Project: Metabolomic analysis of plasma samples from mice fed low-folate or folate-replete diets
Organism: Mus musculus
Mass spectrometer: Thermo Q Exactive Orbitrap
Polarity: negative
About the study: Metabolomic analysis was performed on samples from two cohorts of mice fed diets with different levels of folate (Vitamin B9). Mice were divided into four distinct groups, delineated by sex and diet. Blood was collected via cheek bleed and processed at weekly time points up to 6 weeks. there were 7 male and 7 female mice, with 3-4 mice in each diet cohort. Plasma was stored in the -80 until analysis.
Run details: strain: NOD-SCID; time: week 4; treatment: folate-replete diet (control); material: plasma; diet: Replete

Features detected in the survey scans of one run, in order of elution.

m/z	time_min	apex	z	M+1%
204.914	10.53	5.4e4	-	-
320.897	10.53	5.2e4	-	-
335.903	10.53	5.1e4	-	-
180.959	10.53	4.9e4	-	-
136.992	10.53	4.7e4	-	-
520.941	10.53	4.5e4	-	-
134.961	10.53	4.3e4	-	-
337.899	10.53	3.9e4	-	-
111.009	10.55	3.3e5	-	-
390.982	10.55	2.9e5	1	16
100.986	10.55	9.1e4	-	-
122.968	10.55	8.3e4	-	-
358.881	10.55	7.0e4	1	27
468.960	10.55	6.4e4	-	-
188.987	10.55	6.1e4	-	-
408.993	10.55	6.1e4	-	-
275.033	10.55	4.9e4	-	-
209.031	10.57	3.9e5	1	7
85.030	10.57	2.6e5	-	-
253.051	10.57	2.2e5	-	-
83.014	10.57	1.0e5	-	-
231.052	10.57	8.9e4	-	-
389.986	10.57	8.5e4	-	-
284.975	10.57	7.2e4	-	-
294.994	10.57	7.1e4	-	-
220.937	10.57	4.6e4	-	-
328.926	10.57	4.2e4	-	-
94.977	10.57	3.6e4	-	-
156.956	10.59	4.6e4	-	-
307.152	10.59	4.1e4	-	-
233.078	10.61	2.7e5	1	11
282.108	10.61	1.8e5	-	-
152.981	10.61	8.0e4	-	-
265.006	10.61	6.5e4	-	-
255.060	10.61	5.5e4	-	-
74.994	10.61	4.2e4	-	-
260.999	10.63	1.7e5	-	-
140.012	10.65	4.8e5	-	-
243.024	10.65	2.8e5	-	-
241.013	10.65	6.2e4	-	-
217.990	10.65	4.9e4	-	-
245.020	10.65	3.7e4	-	-
344.977	10.67	2.1e5	1	13
145.010	10.67	9.2e4	-	-
120.013	10.67	8.7e4	-	-
247.031	10.67	8.5e4	-	-
145.062	10.67	4.7e4	-	-
266.999	10.67	4.6e4	-	-
326.966	10.67	4.2e4	-	-
182.971	10.67	3.9e4	-	-
242.913	10.67	3.7e4	-	-
166.997	10.69	3.6e5	-	-
105.038	10.69	2.5e5	-	-
206.989	10.69	9.9e4	-	-
396.958	10.69	7.3e4	-	-
343.981	10.69	6.2e4	-	-
272.961	10.69	4.5e4	-	-
296.124	10.71	1.1e5	-	-
313.018	10.71	6.4e4	-	-
422.954	10.71	5.7e4	-	-
318.981	10.71	3.4e4	-	-
78.959	10.73	2.9e5	-	-
286.956	10.73	5.6e4	-	-
260.089	10.75	1.8e5	-	-
239.035	10.75	1.7e5	-	-
264.974	10.75	1.2e5	-	-
372.972	10.75	8.5e4	-	-
196.929	10.75	7.5e4	-	-
338.888	10.75	6.7e4	-	-
450.949	10.75	4.9e4	-	-
158.944	10.75	4.8e4	-	-
306.990	10.75	4.7e4	-	-
259.971	10.75	4.7e4	-	-
234.914	10.77	4.3e5	-	-
252.925	10.77	3.1e5	-	-
312.892	10.77	2.7e5	-	-
194.869	10.77	2.0e5	-	-
284.948	10.77	1.9e5	-	-
335.063	10.77	1.2e5	-	-
201.052	10.77	9.7e4	-	-
372.119	10.77	9.3e4	-	-
390.870	10.77	6.6e4	-	-
330.903	10.77	6.5e4	-	-
396.855	10.77	6.4e4	-	-
235.914	10.77	4.9e4	-	-
240.020	10.77	4.8e4	-	-
217.120	10.77	4.6e4	-	-
428.018	10.77	3.5e4	-	-
135.030	10.79	3.6e5	-	-
330.954	10.79	1.0e5	-	-
392.858	10.79	5.7e4	-	-
496.795	10.79	5.4e4	-	-
315.881	10.79	5.2e4	-	-
325.079	10.79	4.4e4	-	-
858.528	10.79	3.4e4	-	-
326.990	10.81	1.8e5	-	-
261.029	10.81	1.5e5	-	-
259.013	10.81	1.3e5	-	-
255.913	10.81	9.5e4	-	-
288.997	10.81	8.4e4	-	-
323.063	10.81	6.8e4	-	-
237.903	10.81	6.5e4	-	-
307.008	10.81	6.4e4	-	-
316.035	10.81	4.7e4	-	-
96.960	10.81	4.6e4	-	-
394.847	10.83	2.8e5	1	12
298.025	10.83	1.3e5	-	-
336.877	10.83	7.0e4	-	-
654.766	10.83	6.3e4	-	-
296.983	10.83	5.6e4	-	-
859.537	10.83	4.4e4	-	-
355.089	10.83	4.1e4	-	-
328.157	10.83	4.0e4	-	-
235.122	10.83	3.9e4	-	-
80.965	10.85	2.9e5	-	-
458.854	10.85	1.0e5	-	-
518.821	10.85	6.4e4	-	-
376.837	10.85	5.2e4	-	-
166.994	10.85	4.9e4	-	-
674.743	10.85	4.2e4	-	-
560.803	10.85	4.0e4	-	-
728.798	10.85	3.8e4	-	-
139.007	10.87	2.0e5	-	-
390.901	10.87	2.0e5	-	-
474.814	10.87	2.0e5	-	-
412.871	10.87	1.6e5	-	-
178.941	10.87	1.1e5	-	-
207.015	10.87	8.9e4	-	-
554.781	10.87	8.6e4	-	-
428.858	10.87	6.9e4	-	-
572.792	10.87	5.1e4	-	-
488.878	10.87	5.1e4	-	-
454.814	10.87	4.3e4	-	-
219.171	10.87	3.5e4	-	-
193.036	10.88	3.4e5	1	9
534.805	10.88	3.0e5	-	-
436.829	10.88	2.8e5	-	-
610.803	10.88	2.3e5	-	-
333.060	10.88	2.2e5	-	-
103.004	10.88	1.7e5	-	-
357.000	10.88	1.4e5	-	-
652.760	10.88	1.4e5	-	-
196.951	10.88	1.3e5	-	-
294.928	10.88	4.9e4	-	-
135.945	10.88	4.5e4	-	-
198.918	10.90	3.4e5	-	-
510.861	10.90	1.2e5	-	-
632.785	10.90	1.1e5	-	-
398.887	10.90	1.0e5	-	-
330.880	10.90	1.0e5	-	-
296.896	10.90	6.7e4	-	-
630.822	10.90	6.2e4	-	-
504.012	10.90	5.8e4	-	-
496.864	10.90	3.9e4	-	-
352.891	10.90	3.8e4	-	-
550.779	10.90	3.5e4	-	-
221.061	10.92	1.6e5	-	-
163.025	10.92	1.4e5	-	-
196.895	10.92	9.9e4	-	-
556.789	10.92	6.5e4	-	-
576.763	10.92	5.9e4	-	-
406.036	10.92	5.9e4	-	-
538.820	10.92	5.2e4	-	-
197.013	10.92	5.1e4	-	-
96.995	10.92	5.0e4	-	-
277.034	10.92	4.8e4	-	-
352.863	10.92	4.6e4	-	-
298.859	10.92	4.3e4	-	-
93.001	10.92	3.9e4	-	-
166.052	10.92	3.6e4	-	-
314.892	10.92	3.6e4	-	-
314.916	10.92	3.4e4	-	-
168.991	10.94	1.3e5	-	-
316.870	10.94	7.8e4	-	-
454.840	10.96	1.6e5	-	-
532.844	10.96	1.2e5	-	-
467.092	10.96	6.4e4	-	-
598.788	10.96	5.3e4	-	-
450.840	10.96	5.0e4	-	-
526.825	10.96	4.9e4	-	-
316.911	10.96	3.8e4	-	-
238.978	10.98	4.0e5	-	-
71.014	10.98	2.0e5	-	-
133.009	10.98	1.9e5	-	-
133.008	10.98	8.3e4	-	-
132.973	10.98	7.5e4	-	-
321.064	10.98	4.9e4	-	-
574.800	10.98	3.4e4	-	-
105.019	11.00	1.5e5	-	-
237.981	11.00	1.3e5	-	-
360.877	11.00	7.8e4	-	-
554.826	11.00	5.6e4	-	-
432.858	11.00	5.5e4	-	-
221.183	11.00	4.7e4	-	-
752.746	11.00	3.8e4	-	-
154.088	11.00	3.8e4	-	-
118.041	11.00	3.4e4	-	-
272.948	11.02	7.6e4	-	-
72.993	11.02	6.8e4	-	-
216.917	11.02	6.7e4	-	-
315.959	11.02	4.0e4	-	-
153.093	11.02	3.3e4	-	-
71.014	11.04	2.6e5	-	-
275.022	11.04	1.5e5	-	-
254.937	11.04	1.1e5	-	-
236.106	11.04	7.6e4	-	-
230.992	11.04	4.9e4	-	-
552.803	11.04	4.9e4	-	-
308.993	11.04	4.7e4	-	-
525.994	11.04	4.5e4	-	-
80.965	11.06	2.9e5	-	-
133.010	11.06	2.5e5	-	-
133.056	11.06	7.2e4	-	-
252.974	11.06	5.8e4	-	-
438.855	11.06	4.4e4	-	-
236.989	11.08	3.0e5	-	-
434.866	11.08	1.8e5	-	-
316.955	11.08	1.5e5	-	-
200.944	11.08	6.9e4	-	-
221.948	11.08	4.9e4	-	-
189.005	11.08	3.7e4	-	-
93.019	11.08	3.4e4	-	-
314.966	11.10	1.9e5	-	-
289.034	11.10	8.9e4	-	-
235.992	11.10	8.7e4	-	-
476.822	11.10	7.7e4	-	-
313.970	11.10	5.6e4	-	-
480.835	11.10	3.7e4	-	-
314.894	11.10	3.4e4	-	-
118.952	11.12	1.4e5	-	-
378.888	11.12	6.9e4	-	-
392.944	11.12	4.3e4	-	-
335.158	11.14	5.4e4	-	-
318.878	11.14	4.8e4	-	-
418.855	11.14	3.7e4	-	-
232.903	11.16	7.4e4	-	-
428.018	11.16	3.9e4	-	-
424.050	11.18	1.2e5	-	-
358.888	11.18	1.1e5	-	-
136.863	11.18	6.9e4	-	-
256.911	11.18	6.2e4	-	-
434.853	11.18	4.4e4	-	-
176.944	11.18	4.1e4	-	-
98.398	11.18	4.1e4	-	-
256.918	11.18	4.1e4	-	-
416.830	11.18	4.0e4	-	-
332.892	11.18	3.6e4	-	-
308.058	11.20	2.5e5	-	-
456.848	11.20	5.7e4	-	-
340.877	11.20	4.7e4	-	-
356.863	11.22	2.0e5	-	-
296.870	11.22	1.9e5	-	-
336.888	11.22	1.9e5	-	-
276.896	11.22	1.3e5	-	-
421.067	11.22	8.7e4	-	-
307.152	11.22	8.7e4	-	-
392.858	11.22	8.2e4	-	-
280.910	11.22	7.4e4	-	-
258.992	11.22	7.1e4	-	-
152.928	11.22	5.4e4	-	-
238.899	11.22	4.7e4	-	-
882.569	11.22	3.3e4	-	-
175.947	11.24	8.5e4	-	-
380.870	11.24	5.1e4	-	-
243.088	11.24	3.7e4	-	-
374.848	11.25	1.7e5	1	19
260.911	11.25	1.0e5	-	-
220.900	11.25	7.4e4	-	-
316.878	11.25	6.4e4	-	-
434.815	11.25	4.4e4	-	-
176.943	11.25	4.1e4	-	-
261.008	11.27	7.8e4	-	-
156.937	11.27	5.3e4	-	-
221.183	11.27	4.1e4	-	-
439.098	11.29	6.5e4	-	-
294.907	11.29	5.5e4	-	-
217.036	11.29	4.0e4	-	-
278.921	11.29	3.9e4	-	-
460.836	11.29	3.6e4	-	-
331.902	11.29	3.5e4	-	-
396.855	11.31	8.3e4	-	-
136.950	11.31	7.2e4	-	-
298.878	11.31	4.6e4	-	-
237.125	11.33	4.0e5	-	-
125.900	11.33	3.4e5	-	-
203.104	11.33	1.3e5	-	-
289.116	11.33	7.4e4	-	-
232.131	11.33	7.2e4	-	-
356.899	11.33	5.4e4	-	-
135.025	11.33	4.4e4	-	-
76.970	11.35	4.6e5	-	-
328.938	11.35	1.3e5	-	-
338.888	11.35	9.9e4	-	-
390.956	11.35	7.1e4	-	-
228.997	11.35	5.8e4	-	-
260.893	11.35	5.3e4	-	-
174.955	11.35	4.2e4	-	-
314.889	11.35	3.7e4	-	-
388.967	11.37	1.4e5	-	-
356.100	11.37	7.8e4	-	-
310.989	11.37	7.6e4	-	-
466.944	11.37	5.2e4	-	-
229.047	11.37	4.5e4	-	-
152.987	11.39	1.6e5	-	-
317.100	11.39	6.9e4	-	-
182.997	11.39	6.6e4	-	-
387.970	11.39	4.8e4	-	-
403.148	11.39	4.7e4	-	-
348.957	11.39	4.0e4	-	-
189.052	11.41	1.3e5	-	-
238.911	11.41	6.3e4	-	-
239.004	11.41	4.8e4	-	-
348.913	11.41	3.8e4	-	-
136.962	11.43	5.1e4	-	-
763.567	11.43	4.0e4	-	-
289.105	11.43	3.9e4	-	-
909.555	11.43	3.5e4	-	-
262.963	11.45	7.7e4	-	-
313.891	11.45	7.3e4	-	-
372.859	11.45	7.2e4	-	-
236.911	11.45	6.5e4	-	-
156.067	11.45	3.4e4	-	-
201.136	11.47	1.2e5	-	-
390.870	11.47	1.1e5	1	21
235.914	11.47	1.0e5	-	-
408.880	11.47	6.0e4	-	-
381.204	11.47	4.9e4	-	-
416.866	11.47	3.5e4	-	-
219.172	11.47	3.4e4	-	-
330.903	11.49	2.3e5	-	-
294.881	11.49	1.2e5	-	-
337.001	11.49	1.0e5	-	-
225.008	11.49	7.0e4	-	-
176.021	11.49	5.3e4	-	-
104.036	11.49	3.7e4	-	-
241.060	11.49	3.6e4	-	-
265.149	11.49	3.6e4	-	-
887.567	11.51	3.2e5	-	-
357.000	11.51	1.5e5	-	-
416.967	11.51	6.0e4	-	-
414.978	11.51	5.4e4	-	-
476.960	11.51	3.5e4	-	-
116.960	11.51	3.4e4	-	-
312.892	11.53	4.6e5	-	-
139.007	11.53	1.3e5	-	-
861.557	11.53	1.0e5	1	50
378.982	11.53	8.5e4	-	-
132.031	11.53	6.6e4	-	-
198.866	11.53	4.7e4	-	-
328.157	11.53	3.8e4	-	-
337.892	11.53	3.7e4	-	-
485.996	11.53	3.7e4	-	-
293.892	11.53	3.6e4	-	-
170.083	11.53	3.5e4	-	-
523.059	11.55	1.3e5	1	24
859.539	11.55	7.0e4	1	43
253.924	11.55	6.5e4	-	-
175.037	11.55	6.2e4	-	-
567.025	11.55	4.8e4	-	-
833.523	11.55	4.1e4	-	-
889.578	11.55	3.8e4	-	-
272.089	11.55	3.5e4	-	-
429.089	11.57	4.3e5	1	11
447.064	11.57	2.3e5	1	16
432.093	11.57	1.8e5	1	10
306.077	11.57	1.3e5	1	15
554.139	11.57	8.9e4	1	24
545.041	11.57	8.6e4	-	-
469.046	11.57	6.3e4	-	-
430.081	11.57	5.0e4	-	-
340.942	11.57	4.2e4	-	-
451.071	11.57	3.7e4	-	-
303.084	11.59	3.4e5	1	12
304.062	11.59	8.1e4	-	-
203.057	11.59	4.1e4	-	-
450.067	11.59	3.8e4	-	-
285.073	11.61	1.7e5	-	-
366.938	11.61	4.7e4	-	-
246.063	11.61	4.6e4	-	-
286.913	11.61	4.1e4	-	-
128.036	11.63	2.0e5	-	-
888.573	11.63	1.3e5	-	-
226.942	11.63	1.3e5	-	-
90.019	11.63	1.2e5	-	-
883.540	11.63	6.8e4	-	-
288.960	11.63	3.9e4	-	-
275.089	11.65	3.0e5	-	-
208.935	11.67	1.2e5	-	-
372.067	11.67	5.8e4	-	-
858.529	11.67	5.8e4	-	-
210.932	11.67	4.3e4	-	-
390.042	11.67	3.5e4	-	-
302.148	11.69	3.5e5	1	12
296.123	11.69	6.1e4	-	-
238.128	11.69	6.1e4	-	-
372.119	11.69	5.9e4	-	-
98.398	11.69	5.7e4	-	-
394.101	11.69	3.6e4	-	-
324.130	11.71	4.3e4	-	-
857.526	11.75	1.3e5	-	-
